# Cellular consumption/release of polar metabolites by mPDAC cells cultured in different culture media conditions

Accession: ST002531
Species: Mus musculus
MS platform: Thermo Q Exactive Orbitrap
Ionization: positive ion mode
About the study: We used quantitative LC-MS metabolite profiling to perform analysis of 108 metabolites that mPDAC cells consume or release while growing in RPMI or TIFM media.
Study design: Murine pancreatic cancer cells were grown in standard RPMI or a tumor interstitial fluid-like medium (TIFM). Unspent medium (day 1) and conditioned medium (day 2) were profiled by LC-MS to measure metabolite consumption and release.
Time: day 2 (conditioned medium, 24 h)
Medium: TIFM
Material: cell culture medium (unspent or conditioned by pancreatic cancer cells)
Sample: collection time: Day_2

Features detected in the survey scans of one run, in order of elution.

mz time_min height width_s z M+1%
183.078 4.74 3.9e4 36 - -
250.140 4.76 1.1e5 17 - -
268.143 4.78 1.2e5 17 - -
141.071 4.78 4.2e4 11 - -
112.051 4.78 4.0e4 25 - -
165.105 4.80 3.8e4 21 - -
141.073 4.82 1.7e5 8 - -
137.069 4.82 1.1e5 12 - -
327.125 4.82 1.1e5 18 - -
326.127 4.82 6.1e4 17 - -
119.100 4.82 5.6e4 12 - -
152.057 4.84 4.8e4 13 - -
353.219 4.84 4.0e4 13 - -
140.076 4.86 6.7e5 13 - -
142.076 4.86 3.4e5 15 - -
324.126 4.86 1.8e5 18 - -
162.105 4.86 1.5e5 13 - -
146.082 4.86 1.4e5 17 - -
221.093 4.86 8.3e4 15 - -
70.065 4.86 4.9e4 12 - -
424.017 4.86 4.2e4 7 - -
180.066 4.88 6.8e5 15 1 9
182.106 4.88 1.5e5 16 - -
191.049 4.88 5.6e4 13 - -
162.097 4.88 4.2e4 80 - -
175.145 4.90 1.0e5 13 - -
164.121 4.90 9.4e4 18 - -
196.066 4.90 4.9e4 13 - -
311.315 4.90 4.3e4 33 - -
134.027 4.92 7.5e5 13 1 6
158.118 4.92 1.0e5 17 - -
141.067 4.92 4.4e4 15 - -
192.087 4.92 4.0e4 10 - -
206.123 4.94 2.3e5 16 - -
97.076 4.94 4.4e4 22 - -
326.197 4.94 4.3e4 81 - -
158.093 4.96 8.4e4 12 - -
86.071 4.98 2.5e5 6 - -
258.171 4.98 1.0e5 8 - -
82.048 4.98 6.9e4 24 - -
444.896 4.98 5.8e4 29 - -
244.141 4.98 5.1e4 10 - -
513.947 4.98 4.5e4 25 - -
173.129 4.98 4.3e4 81 - -
210.134 5.00 2.0e5 17 - -
277.200 5.00 1.8e5 91 - -
332.332 5.00 1.1e5 8 - -
208.109 5.00 6.3e4 14 - -
512.417 5.00 5.4e4 27 - -
114.062 5.02 1.0e6 6 - -
74.097 5.04 9.9e5 60 - -
114.053 5.04 6.9e5 5 - -
383.218 5.04 9.9e4 8 - -
156.139 5.04 9.0e4 16 - -
207.125 5.06 8.7e5 244 - -
159.501 5.06 2.5e5 15 - -
350.413 5.06 1.1e5 6 - -
233.202 5.06 1.1e5 25 - -
522.873 5.06 8.5e4 7 - -
228.145 5.08 2.4e5 21 - -
238.181 5.08 1.9e5 19 - -
164.067 5.08 1.1e5 10 - -
215.049 5.08 1.1e5 11 - -
188.440 5.08 1.0e5 6 - -
352.199 5.10 8.0e5 20 - -
114.076 5.10 5.7e5 13 - -
114.082 5.10 4.2e5 17 - -
249.108 5.10 2.9e5 13 - -
117.098 5.10 2.7e5 10 - -
184.097 5.10 2.7e5 21 - -
227.159 5.10 2.2e5 10 - -
117.074 5.10 2.0e5 12 - -
753.772 5.10 1.9e5 12 - -
159.440 5.10 1.8e5 14 - -
232.649 5.10 1.4e5 30 - -
152.023 5.10 1.4e5 17 - -
197.555 5.10 1.3e5 18 - -
85.051 5.10 1.1e5 8 - -
157.074 5.10 1.1e5 7 - -
85.213 5.10 1.0e5 8 - -
99.431 5.10 9.4e4 20 - -
206.252 5.10 9.1e4 13 - -
271.361 5.10 8.9e4 38 - -
341.255 5.10 7.9e4 8 - -
451.402 5.12 7.9e5 18 1 35
117.081 5.12 6.2e5 11 - -
237.197 5.12 4.1e5 71 - -
166.073 5.12 3.4e5 33 - -
117.089 5.12 3.3e5 18 - -
336.197 5.12 3.1e5 13 - -
159.558 5.12 2.0e5 10 - -
350.418 5.12 1.8e5 12 - -
700.627 5.12 1.7e5 8 - -
499.386 5.12 1.6e5 8 - -
341.043 5.12 1.5e5 6 - -
184.731 5.12 1.4e5 17 - -
162.562 5.12 1.3e5 15 - -
117.451 5.12 1.3e5 14 - -
192.272 5.12 1.3e5 19 - -
256.785 5.12 1.2e5 12 - -
395.815 5.12 1.2e5 14 - -
688.070 5.12 1.1e5 18 - -
329.139 5.12 1.0e5 8 - -
98.002 5.12 6.9e4 36 - -
241.155 5.14 5.2e5 217 - -
104.107 5.14 4.4e5 6 - -
91.113 5.14 3.7e5 21 - -
528.272 5.14 2.7e5 13 - -
424.000 5.14 2.6e5 27 - -
553.818 5.14 2.4e5 7 - -
222.123 5.14 2.4e5 19 - -
865.306 5.14 2.0e5 14 - -
229.139 5.14 1.7e5 11 - -
407.266 5.14 1.6e5 14 - -
245.197 5.14 1.6e5 14 - -
586.857 5.14 1.6e5 15 - -
355.218 5.14 1.5e5 19 - -
341.052 5.14 1.5e5 15 - -
158.112 5.14 1.5e5 12 - -
104.427 5.14 1.5e5 7 - -
146.713 5.14 1.3e5 17 - -
144.157 5.14 1.3e5 15 - -
199.170 5.14 1.3e5 11 - -
129.103 5.14 1.2e5 11 - -
205.905 5.14 1.1e5 13 - -
78.099 5.14 1.1e5 10 - -
79.115 5.14 1.1e5 17 - -
72.399 5.14 1.1e5 8 - -
165.626 5.14 1.1e5 17 - -
99.043 5.14 1.1e5 18 - -
74.225 5.14 1.0e5 13 - -
190.050 5.14 1.0e5 26 - -
437.152 5.14 1.0e5 8 - -
237.907 5.14 9.7e4 12 - -
77.766 5.14 9.5e4 13 - -
106.000 5.14 9.4e4 15 - -
74.852 5.14 9.3e4 17 - -
211.764 5.14 8.8e4 26 - -
155.093 5.16 9.8e5 15 - -
118.082 5.16 8.4e5 13 - -
231.142 5.16 4.5e5 11 - -
128.954 5.16 4.1e5 10 - -
424.011 5.16 3.7e5 8 - -
159.498 5.16 3.5e5 11 - -
183.116 5.16 3.0e5 20 - -
89.090 5.16 2.7e5 13 - -
662.499 5.16 2.2e5 17 - -
177.075 5.16 2.0e5 19 - -
98.836 5.16 1.6e5 13 - -
168.776 5.16 1.5e5 15 - -
384.582 5.16 1.5e5 14 - -
250.888 5.16 1.4e5 17 - -
119.329 5.16 1.4e5 13 - -
92.482 5.16 1.4e5 15 - -
133.073 5.16 1.3e5 18 - -
221.040 5.16 1.3e5 17 - -
94.785 5.16 1.3e5 13 - -
256.781 5.16 1.2e5 12 - -
176.484 5.16 1.1e5 15 - -
97.533 5.16 1.1e5 17 - -
155.739 5.16 1.0e5 14 - -
312.402 5.16 1.0e5 7 - -
85.261 5.16 9.5e4 11 - -
98.841 5.16 9.4e4 12 - -
98.952 5.16 9.4e4 13 - -
71.804 5.16 9.4e4 17 - -
88.810 5.16 9.4e4 18 - -
179.950 5.16 9.1e4 18 - -
80.499 5.16 8.8e4 12 - -
85.217 5.16 7.9e4 24 - -
114.080 5.18 6.2e5 12 - -
114.057 5.18 5.7e5 15 - -
218.139 5.18 2.6e5 17 - -
294.448 5.18 1.9e5 13 - -
216.327 5.18 1.5e5 14 - -
158.030 5.18 1.5e5 18 - -
188.445 5.18 1.3e5 15 - -
90.458 5.18 1.3e5 18 - -
115.618 5.18 1.2e5 8 - -
74.237 5.18 1.1e5 11 - -
74.246 5.18 1.1e5 12 - -
149.337 5.18 1.1e5 15 - -
469.815 5.18 1.0e5 20 - -
86.420 5.18 9.8e4 15 - -
74.239 5.18 9.2e4 11 - -
320.607 5.18 8.7e4 25 - -
228.173 5.20 5.0e5 15 - -
114.100 5.20 3.9e5 6 - -
79.029 5.20 3.5e5 87 - -
638.010 5.20 3.1e5 13 - -
342.208 5.20 2.7e5 15 - -
139.067 5.20 2.6e5 17 - -
114.040 5.20 2.4e5 14 - -
647.459 5.20 1.8e5 26 1 61
482.406 5.20 1.7e5 19 - -
114.118 5.20 1.7e5 10 - -
353.202 5.20 1.5e5 6 - -
152.945 5.20 1.4e5 15 - -
251.131 5.20 1.4e5 16 - -
94.053 5.20 1.3e5 20 - -
394.354 5.20 1.2e5 37 - -
224.275 5.20 1.2e5 8 - -
159.559 5.20 1.2e5 10 - -
264.964 5.20 1.1e5 23 - -
304.301 5.20 1.0e5 19 - -
81.207 5.20 9.1e4 25 - -
114.054 5.22 8.7e5 17 - -
246.115 5.22 2.9e5 14 - -
424.023 5.22 2.8e5 6 - -
117.097 5.22 1.9e5 15 - -
159.442 5.22 1.7e5 10 - -
117.072 5.22 1.7e5 15 - -
117.092 5.22 1.6e5 10 - -
454.420 5.22 1.5e5 15 - -
400.889 5.22 1.4e5 12 - -
211.138 5.22 1.2e5 10 - -
112.087 5.22 9.2e4 24 - -
114.073 5.24 8.3e5 11 - -
350.327 5.24 1.1e5 19 - -
72.699 5.24 8.8e4 5 - -
202.108 5.26 6.7e5 21 - -
324.092 5.26 1.9e5 20 - -
358.155 5.26 1.8e5 12 - -
242.101 5.28 8.6e5 26 - -
89.079 5.28 7.2e4 13 - -
366.153 5.30 2.2e5 13 - -
177.069 5.30 1.7e5 21 - -
129.103 5.30 1.3e5 18 - -
192.160 5.30 1.0e5 14 - -
218.176 5.32 2.3e5 21 - -
136.062 5.32 9.6e4 21 - -
127.123 5.32 9.5e4 11 - -
228.098 5.32 8.6e4 8 - -
325.155 5.34 3.5e5 27 - -
526.433 5.34 8.9e4 10 - -
253.094 5.34 7.6e4 11 - -
250.043 5.34 6.7e4 5 - -
149.338 5.34 5.9e4 14 - -
245.096 5.36 6.3e5 19 - -
103.054 5.36 2.9e5 6 - -
90.055 5.36 1.0e5 23 - -
309.135 5.36 1.0e5 20 - -
213.160 5.36 1.0e5 8 - -
408.369 5.36 8.7e4 23 - -
145.986 5.36 7.2e4 18 - -
159.114 5.36 6.4e4 6 - -
73.917 5.36 4.2e4 8 - -
198.088 5.38 5.3e5 16 - -
277.200 5.38 2.6e5 31 - -
385.198 5.38 1.4e5 12 - -
411.178 5.38 9.1e4 6 - -
134.147 5.38 7.8e4 8 - -
161.096 5.38 6.8e4 30 - -
184.109 5.38 6.0e4 8 - -
153.142 5.40 4.3e5 14 - -
210.051 5.40 3.1e5 17 - -
166.070 5.40 3.0e5 12 - -
227.085 5.40 2.1e5 17 - -
158.118 5.40 2.0e5 13 - -
77.039 5.40 1.8e5 7 - -
244.064 5.40 1.8e5 19 - -
137.083 5.40 1.7e5 20 - -
212.105 5.40 1.2e5 12 - -
172.076 5.40 1.1e5 17 - -
548.298 5.40 9.9e4 14 - -
208.109 5.40 7.2e4 22 - -
142.134 5.40 6.5e4 6 - -
85.229 5.40 5.9e4 10 - -
119.962 5.40 5.7e4 16 - -
102.889 5.40 5.1e4 13 - -
108.151 5.40 4.9e4 13 - -
103.054 5.42 3.6e5 12 - -
131.091 5.42 3.3e5 16 - -
166.075 5.42 3.0e5 12 - -
174.113 5.42 2.0e5 16 - -
135.076 5.42 1.4e5 13 - -
246.099 5.42 1.3e5 7 - -
298.115 5.42 1.2e5 13 - -
700.627 5.42 1.2e5 26 - -
680.480 5.42 1.2e5 27 - -
247.141 5.42 8.6e4 17 - -
237.908 5.42 6.9e4 23 - -
123.041 5.42 6.0e4 8 - -
159.491 5.42 5.5e4 14 - -
455.314 5.42 5.3e4 11 - -
404.219 5.44 9.7e5 16 1 29
167.084 5.44 8.2e5 13 - -
377.175 5.44 7.9e5 11 1 15
131.050 5.44 6.7e5 16 1 11
410.175 5.44 3.0e5 11 - -
289.041 5.44 2.9e5 25 - -
331.166 5.44 1.5e5 13 - -
146.082 5.44 1.5e5 5 - -
282.101 5.44 1.4e5 14 - -
104.062 5.44 1.2e5 8 - -
158.082 5.44 1.2e5 23 - -
86.072 5.44 1.1e5 7 - -
392.289 5.44 1.1e5 23 - -
135.123 5.44 1.1e5 12 - -
798.695 5.44 1.1e5 14 - -
250.988 5.44 9.2e4 13 - -
93.070 5.44 9.2e4 6 - -
496.422 5.44 8.3e4 13 - -
222.113 5.44 7.2e4 10 - -
225.173 5.44 7.0e4 14 - -
148.076 5.44 7.0e4 14 - -
798.661 5.44 6.9e4 5 - -
190.087 5.46 8.4e5 14 1 16
149.060 5.46 6.5e5 16 1 14
128.108 5.46 6.1e5 16 - -
118.065 5.46 4.5e5 16 - -
454.121 5.46 3.0e5 8 - -
91.055 5.46 2.0e5 13 - -
210.088 5.46 1.1e5 23 - -
113.035 5.46 8.2e4 10 - -
86.420 5.46 8.1e4 8 - -
360.179 5.46 7.8e4 14 - -
116.018 5.46 7.4e4 6 - -
227.563 5.46 7.3e4 7 - -
388.343 5.46 6.9e4 19 - -
648.463 5.46 6.5e4 18 - -
224.129 5.46 6.3e4 17 - -
82.048 5.46 6.3e4 13 - -
514.130 5.46 6.3e4 16 - -
169.842 5.46 5.7e4 10 - -
384.581 5.46 5.7e4 10 - -
133.821 5.46 5.0e4 13 - -
79.804 5.46 4.6e4 11 - -
132.066 5.48 4.4e5 18 - -
144.081 5.48 4.1e5 17 - -
503.422 5.48 3.2e5 14 1 37
193.134 5.48 2.6e5 94 - -
371.033 5.48 2.4e5 13 - -
186.088 5.48 2.1e5 95 - -
315.159 5.48 2.0e5 16 - -
826.717 5.48 1.4e5 16 - -
424.008 5.48 1.4e5 16 - -
169.094 5.48 1.2e5 10 - -
290.270 5.48 1.2e5 33 - -
865.325 5.48 1.1e5 11 - -
240.171 5.48 1.0e5 22 - -
149.024 5.48 1.0e5 27 - -
344.228 5.48 9.4e4 12 - -
259.191 5.48 9.4e4 17 - -
161.108 5.48 9.4e4 14 - -
828.733 5.48 9.3e4 14 - -
294.445 5.48 8.9e4 16 - -
256.782 5.48 8.6e4 20 - -
79.054 5.48 8.5e4 13 - -
170.129 5.48 8.4e4 22 - -
158.097 5.48 8.0e4 16 - -
86.097 5.48 7.6e4 26 - -
250.051 5.48 7.1e4 17 - -
312.401 5.48 7.1e4 14 - -
115.618 5.48 6.3e4 18 - -
236.074 5.48 6.3e4 14 - -
395.818 5.48 6.2e4 11 - -
541.360 5.48 6.0e4 14 - -
284.198 5.48 5.3e4 17 - -
113.241 5.48 5.1e4 16 - -
88.783 5.48 4.8e4 12 - -
234.078 5.50 8.1e5 17 - -
166.107 5.50 4.9e5 14 - -
306.182 5.50 2.2e5 17 - -
257.150 5.50 2.1e5 39 - -
159.500 5.50 2.1e5 6 - -
107.049 5.50 2.0e5 10 - -
638.002 5.50 1.8e5 11 - -
459.287 5.50 1.2e5 13 - -
174.076 5.50 1.1e5 19 - -
164.067 5.50 1.1e5 29 - -
283.166 5.50 9.0e4 29 - -
213.094 5.50 8.8e4 26 - -
478.147 5.50 8.7e4 17 - -
171.077 5.50 8.0e4 24 - -
107.609 5.50 7.8e4 13 - -
171.139 5.50 7.5e4 26 - -
121.078 5.50 6.3e4 12 - -
359.145 5.50 6.1e4 13 - -
155.739 5.50 5.9e4 16 - -
130.864 5.50 5.7e4 16 - -
138.022 5.50 5.3e4 6 - -
166.077 5.52 6.1e5 14 - -
168.091 5.52 4.8e5 18 - -
166.066 5.52 3.8e5 11 - -
166.104 5.52 2.9e5 14 - -
237.137 5.52 2.2e5 16 - -
244.191 5.52 2.0e5 136 - -
449.011 5.52 1.8e5 14 - -
440.385 5.52 1.6e5 25 - -
226.181 5.52 1.6e5 135 - -
332.170 5.52 1.1e5 13 - -
341.054 5.52 8.3e4 8 - -
159.113 5.52 7.7e4 11 - -
394.190 5.52 7.0e4 12 - -
301.952 5.52 6.6e4 8 - -
170.118 5.52 6.5e4 14 - -
115.087 5.52 6.4e4 26 - -
113.827 5.52 6.1e4 11 - -
82.647 5.52 5.9e4 6 - -
